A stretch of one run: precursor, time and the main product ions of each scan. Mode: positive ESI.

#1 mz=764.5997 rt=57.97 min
184.0009:100 184.9900:27 185.9549:10

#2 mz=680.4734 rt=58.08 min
173.1574:3 181.0276:3 276.1862:4 285.2238:8 295.2964:8 331.3413:7 375.4003:3 387.3687:7 390.0425:7 399.3793:6 487.5573:5 539.7892:6 547.5466:2 624.4807:22 635.7274:20 662.7397:36 663.6274:100

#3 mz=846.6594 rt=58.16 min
184.0404:16 542.4943:2 661.6700:14 687.7135:4 705.5692:100 706.2742:3 787.5247:4 788.6437:31 828.6899:3

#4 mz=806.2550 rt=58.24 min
184.0720:100 185.0753:15 237.0776:56 238.0776:13 239.0742:16 311.0948:4

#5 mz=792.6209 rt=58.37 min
124.9988:4 184.0720:100 185.0755:35 186.0762:37 187.0799:10

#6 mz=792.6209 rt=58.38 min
184.0197:100 185.0029:44 186.0152:44 187.0879:12 188.0597:3 264.2799:2 406.4093:2 527.5740:2 611.6109:4 612.7123:5 630.7542:2 637.6138:2 651.6301:41 733.4092:4 749.5487:7 774.6533:3

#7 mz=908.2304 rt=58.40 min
149.0439:12 167.0541:3 184.0719:7 223.0621:19 225.0409:13 281.0492:21 285.0078:42 299.0595:37 326.1501:2 341.0160:20 355.0676:100 359.0258:43 371.1000:3 429.0858:8

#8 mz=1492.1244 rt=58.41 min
605.5093:100 703.6183:4 704.6309:11 720.7050:12 746.5621:91 748.6230:3 758.7706:5 760.8442:7 771.7003:3 772.6223:13 786.5421:3 788.7104:5 789.7034:5 814.9342:4 870.7115:3 886.5176:3 887.9297:4 890.6117:3 912.4962:7 913.6073:5 971.9542:11 972.6124:6

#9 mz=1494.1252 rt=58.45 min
605.5190:16 606.6459:35 607.5970:17 706.5363:66 720.6947:10 732.5941:17 734.7242:3 746.6560:21 747.5959:26 748.6661:14 760.6642:4 761.6646:3 762.6035:5 774.4622:4 788.6329:100 789.4945:3 802.6442:9 873.7803:4 889.4952:4 917.5714:6 971.8013:5 1435.1163:8

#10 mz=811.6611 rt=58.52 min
184.0535:100 184.9801:14 794.7024:23

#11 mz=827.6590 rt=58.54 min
184.0267:100 184.9083:3 463.2619:6 465.3192:3 644.7043:3 686.5876:2 767.8127:4 768.5559:39 809.6772:29

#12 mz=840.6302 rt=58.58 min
184.0038:100 184.9912:26 186.0322:9 525.4363:3 655.5641:32 699.7131:6 781.6991:3 822.6920:2

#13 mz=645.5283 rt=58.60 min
203.0879:5 204.1555:4 269.2520:4 270.1886:6 287.2559:18 288.1573:32 289.1790:17 296.1403:4 313.1691:14 314.2291:21 315.2758:13 339.2991:9 340.2433:17 341.3259:17 362.2919:7 371.4001:3 387.2610:5 388.2668:13 389.3632:8 535.5436:3 553.5644:9 627.5339:100

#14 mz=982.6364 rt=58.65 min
344.2757:6 356.2080:2 429.1622:3 450.7477:4 503.1741:4 504.1685:7 730.2371:3 762.7269:4 785.5781:11 788.6713:100 789.3433:11 832.5802:2 883.6597:4 890.6805:5 936.5012:10 947.5966:2 964.5864:4

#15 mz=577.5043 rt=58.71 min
135.0518:12 164.1482:15 239.2058:35 240.2277:35 241.2440:15 245.1487:25 246.1977:31 247.2512:20 263.1723:66 264.2028:91 265.2029:58 302.2373:12 313.2889:35 314.2716:67 315.2726:38 319.2365:59 320.2342:99 321.2157:95 485.5685:16 503.5691:27 521.6041:15 559.5336:100

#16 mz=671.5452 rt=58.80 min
215.1827:4 295.2569:3 296.2341:5 297.3010:4 313.1786:18 314.2076:24 315.1950:18 339.2634:24 340.2860:40 341.2585:25 370.2929:6 371.2034:4 387.2971:15 388.2782:29 389.2615:25 561.4517:5 579.6098:7 587.5703:3 589.5281:3 597.5776:4 651.7040:3 653.5306:100

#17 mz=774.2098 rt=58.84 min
184.0719:100 185.0754:11 237.0775:78 311.0960:5 650.5794:9

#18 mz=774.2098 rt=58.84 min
183.9896:33 185.0016:4 207.0728:8 223.0089:2 237.0053:100 266.9312:3 311.0201:13 355.0039:15 371.0544:22 385.0873:7 429.0184:8 459.0677:7 503.1060:4 605.5573:4 631.6389:8 632.5663:84 633.5275:15 650.6079:21 731.5594:4

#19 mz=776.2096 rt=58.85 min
146.9809:2 164.0081:3 184.0719:96 185.0755:13 237.0775:100 238.0784:24 239.0740:20 311.0972:4 437.2550:2 580.4841:2 651.5837:24 652.5751:3 677.1996:2 733.5038:3 774.0851:2

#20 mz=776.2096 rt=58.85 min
183.9998:19 207.0069:9 236.9978:100 237.9992:37 238.9740:37 311.0256:11 312.0948:6 313.0417:6 355.0220:10 355.9843:5 357.0655:9 371.0229:11 372.0773:9 373.0657:12 385.1947:10 387.1225:6 392.2496:14 431.0521:7 634.5157:8 651.6018:23 652.6239:7 733.5618:11

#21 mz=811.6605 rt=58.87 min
184.0161:100 628.5578:2 751.5731:4 752.5359:11 793.6561:21

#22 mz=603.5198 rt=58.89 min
245.1595:11 246.1974:9 263.1955:17 264.1869:22 265.1893:19 266.2306:17 319.2061:16 320.2069:22 321.2295:15 337.2556:9 339.3289:15 340.2547:17 341.2698:11 510.4595:14 511.4696:34 528.5159:33 529.4734:77 546.5314:38 547.5095:100 584.5284:10 585.5561:47 603.5209:88

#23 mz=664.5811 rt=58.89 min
551.3847:4 552.4146:15 607.5289:14 608.4161:100

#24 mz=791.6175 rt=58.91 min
124.9990:3 184.0719:100 185.0755:33 186.0762:24 187.0800:3 262.2509:5 263.2545:3

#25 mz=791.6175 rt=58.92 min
184.0362:100 185.0203:37 186.0398:26 186.9088:4 262.2239:12 263.2725:5 610.6964:8 611.6226:26 612.6555:2 613.6571:4 628.7141:3 629.6896:9

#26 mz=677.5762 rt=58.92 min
184.0669:17 262.1971:3 364.2995:10 365.2855:7 379.3521:14 380.3639:19 381.3291:3 382.3604:6 437.4273:2 488.3827:3 489.4366:6 490.4310:16 526.6251:3 599.5612:2 600.6041:17 617.7199:2 642.6688:6 659.5410:10 660.6118:100 661.5927:2

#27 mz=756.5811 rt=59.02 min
183.9762:4 363.2188:5 364.2436:20 365.2182:21 366.2091:8 391.3566:4 392.2834:23 393.2719:30 394.2838:16 573.5681:4 615.5325:100 616.1411:4 697.4497:32 738.5725:14

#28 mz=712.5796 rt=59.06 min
337.2678:9 339.2881:2 415.2643:11 677.5325:12 695.5438:100 696.3505:2

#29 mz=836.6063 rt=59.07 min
184.0039:30 651.5226:29 653.5811:18 776.6171:10 777.5724:100 778.5411:3 787.0815:3 818.5620:3

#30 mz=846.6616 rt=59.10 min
184.1226:10 661.6064:35 663.4326:3 704.2861:2 705.6323:100 706.7869:2 786.7817:2 787.4916:2 788.6525:34 803.6566:7 809.1195:2 828.7056:5

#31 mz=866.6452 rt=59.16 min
184.0024:92 184.9741:27 185.9427:7 261.9945:9 659.6680:2 681.6021:100 682.6215:4 725.7014:3 779.6100:2 784.6423:8 806.6564:3 807.6327:12 848.6383:5

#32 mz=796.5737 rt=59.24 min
91.0537:3 95.0851:4 105.0693:3 109.1006:3 119.0849:3 124.9993:3 133.1003:2 184.0721:100 203.1779:4 330.2763:2 369.3342:20 655.5615:35

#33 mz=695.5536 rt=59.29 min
295.2592:4 311.1818:7 313.2585:15 351.3347:3 363.3341:7 365.3441:21 367.2625:15 385.2039:7 387.2726:19 389.3176:5 391.3863:3 559.5594:3 565.4997:3 571.3993:5 585.5703:4 597.4874:4 603.5396:23 611.5441:3 621.5220:11 639.5396:3 677.5205:100 678.5332:7

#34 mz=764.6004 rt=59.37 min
184.0060:100 184.9865:32 186.0083:12 526.4130:2 623.5267:12 747.4784:3

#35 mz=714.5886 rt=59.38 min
237.0284:27 311.1081:6 355.0216:4 364.3372:2 365.3582:2 366.3128:5 367.2518:3 385.2181:3 388.3288:2 389.3378:3 445.1696:3 459.1516:3 533.1831:4 607.1885:7 679.5811:13 697.5400:100 698.3320:4

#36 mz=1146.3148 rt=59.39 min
266.8968:6 281.0325:17 282.0047:5 295.0087:4 341.0056:22 341.9868:9 355.1085:50 356.0792:23 371.1706:12 372.0203:8 429.0624:57 430.0936:41 445.0168:6 446.0923:7 503.0557:18 504.1852:16 520.2145:5 1096.1052:9 1110.1904:5 1111.5193:35 1112.3025:100 1130.1000:5

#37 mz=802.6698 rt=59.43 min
183.9990:9 386.2173:6 519.3480:3 537.3593:4 639.7836:3 640.6396:100 661.5648:13 679.6624:8 725.2570:3 759.5437:69 760.4923:6 784.6150:4

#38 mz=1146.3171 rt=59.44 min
267.0105:5 280.9978:15 341.0155:35 355.1262:57 371.0793:9 415.1017:3 429.0417:86 429.7361:4 445.0447:6 503.1300:23 506.4937:3 519.2000:8 741.3701:5 799.2362:4 824.2792:10 873.2944:7 889.5016:3 1055.1517:3 1086.9237:4 1095.2780:6 1111.2042:100 1129.0370:4

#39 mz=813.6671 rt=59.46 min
184.0374:100 185.0105:23 186.0190:6 628.5079:4 754.4556:3 795.8270:19

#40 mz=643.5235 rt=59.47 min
95.0852:5 109.1004:2 121.1005:3 171.1160:2 173.1311:3 187.1468:5 201.1622:7 215.1777:4 229.1932:5 243.2084:2 257.2249:3 267.2089:14 271.2401:7 285.2196:34 285.2553:5 295.2404:14 313.2499:34 341.3029:18 359.2556:7 387.2880:6 625.5142:3 643.5209:100

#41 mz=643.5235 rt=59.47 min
201.1632:3 215.0771:3 229.1386:4 243.1887:3 257.2463:3 267.1360:18 268.0691:4 269.1599:3 271.2607:6 285.1879:35 295.2487:15 313.2422:100 328.0870:2 341.2711:43 342.1664:4 359.1967:16 387.2815:23 402.1216:4 416.1601:3 551.5533:3 625.5544:78 643.5329:60

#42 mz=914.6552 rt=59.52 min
184.0288:100 288.0563:6 504.3320:7 550.2551:13 585.4850:16 586.4921:12 599.5760:8 604.5149:24 631.3490:4 720.6630:11 729.6516:15 731.5999:14 773.7935:5 788.4745:6 789.5868:5 851.9010:5 854.6409:42 855.5961:55 856.6741:7 865.4719:5 895.9581:7 896.7142:9

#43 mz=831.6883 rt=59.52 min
183.9792:100 419.3734:2 667.9402:6 668.9279:6 669.6633:9 690.4103:2 772.4420:10 773.4901:4 801.9889:6 813.6531:12

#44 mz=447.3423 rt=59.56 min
85.0571:20 99.0591:12 141.0536:67 149.0557:7 289.0355:100 307.1308:30 429.3274:4 431.0896:7

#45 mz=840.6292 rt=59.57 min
183.9830:100 184.9672:23 185.9638:9 655.5853:29 781.4985:8 822.7183:3

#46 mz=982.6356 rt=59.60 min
264.9470:16 281.0660:5 297.0053:13 341.0448:18 355.0775:31 371.1143:35 406.0809:5 429.2082:11 445.1443:18 460.4129:8 485.2716:13 503.3156:13 613.5953:7 671.7012:9 697.1782:7 701.4772:21 729.4722:8 731.6010:12 788.6757:100 818.8138:10 965.0403:36 967.0231:12

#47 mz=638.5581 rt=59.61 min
313.3321:11 314.2883:17 315.3410:10 338.3077:4 339.3256:5 340.3687:2 341.3470:3 363.3309:3 364.2842:7 365.3625:4 602.6506:6 603.5588:41 620.6326:100 621.5515:78

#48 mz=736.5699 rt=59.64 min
124.9992:3 184.0722:100 185.0757:24 186.0764:10 294.3140:4

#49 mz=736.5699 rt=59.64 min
184.0017:100 185.0060:29 185.9947:13 294.2480:4 391.3563:6 506.2929:3 719.6403:7

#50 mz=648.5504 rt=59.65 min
95.0850:7 97.1008:3 109.1006:3 123.1164:3 184.0723:5 203.1771:2 252.2664:4 264.2669:26 265.2506:9 266.2823:18 282.2770:21 284.2926:28 300.2877:30 302.3031:8 327.2876:10 458.4448:2 494.0372:2 612.5978:6 630.6138:100

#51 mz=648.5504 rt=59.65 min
264.2311:5 269.2617:6 282.2599:5 287.2362:14 300.2341:8 327.2994:91 361.2961:13 612.5628:3 613.5214:14 630.6616:100 631.5561:96 632.2443:6

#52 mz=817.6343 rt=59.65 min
124.9991:3 184.0721:100 185.0756:27 186.0762:18

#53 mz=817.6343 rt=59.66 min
184.0373:100 185.0226:34 186.0583:19 187.0678:4 637.6418:2 758.5577:9 774.5833:5 799.7769:2

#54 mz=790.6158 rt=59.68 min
184.0172:100 184.9879:26 186.0075:11 605.5118:4

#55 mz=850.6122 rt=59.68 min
95.0851:5 105.0692:2 109.1005:2 119.0847:2 124.9990:3 184.0722:100 185.0755:4 203.1782:2 421.3633:4 422.3686:8 423.3723:4 708.5980:3 709.5997:21

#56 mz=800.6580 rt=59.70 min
184.0055:90 185.0090:14 631.6011:6 657.6799:7 658.6046:13 659.6057:100 660.5598:3 741.5660:3 757.6005:6 782.7367:17

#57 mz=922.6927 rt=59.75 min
286.1131:4 288.0696:6 340.2241:3 465.4200:3 577.6211:3 601.6036:3 625.7720:4 627.6569:4 735.8203:3 736.7756:6 737.7124:100 738.5583:3 739.5870:3 747.6918:3 862.6562:11 863.7269:10 864.7131:53 869.7906:3 879.5522:3 887.9387:5 904.5739:13 905.8214:13

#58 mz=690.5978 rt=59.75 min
184.0396:100 265.3223:5 339.3972:12 340.3024:7 341.2516:12 342.2921:13 351.3962:4 353.2365:83 361.3641:5 363.3937:10 378.3807:5 387.4111:4 409.2415:39 450.3664:4 549.5221:30 627.5729:16 630.5659:5 631.5683:4 645.6233:33 654.4528:5 672.5668:39 673.6215:50

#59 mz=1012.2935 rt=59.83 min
267.0365:8 281.0572:20 341.1794:14 342.0139:12 355.0357:33 356.1079:21 359.1943:6 371.1248:9 429.0871:64 430.1119:44 445.0307:8 446.1915:6 503.1856:52 504.1798:41 651.8834:7 789.7649:5 830.8344:7 890.4506:5 963.3253:21 964.2372:100 978.3772:26 995.4011:12

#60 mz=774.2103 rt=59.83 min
184.0330:100 184.9191:6 237.0793:17 311.0650:3 390.2345:2 478.3938:3 496.3447:21 503.1273:2 605.7107:8 631.6854:3 632.6099:29 633.6969:9 650.6188:15 731.5365:5 755.6829:10 756.7560:4

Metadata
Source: Mus musculus
Strain: C57BL/6J
Material: lung
Method: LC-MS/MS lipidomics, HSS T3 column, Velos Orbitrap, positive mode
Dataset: Lipidomics reveals dramatic lipid compositional changes in the maturing postnatal lung
Tags: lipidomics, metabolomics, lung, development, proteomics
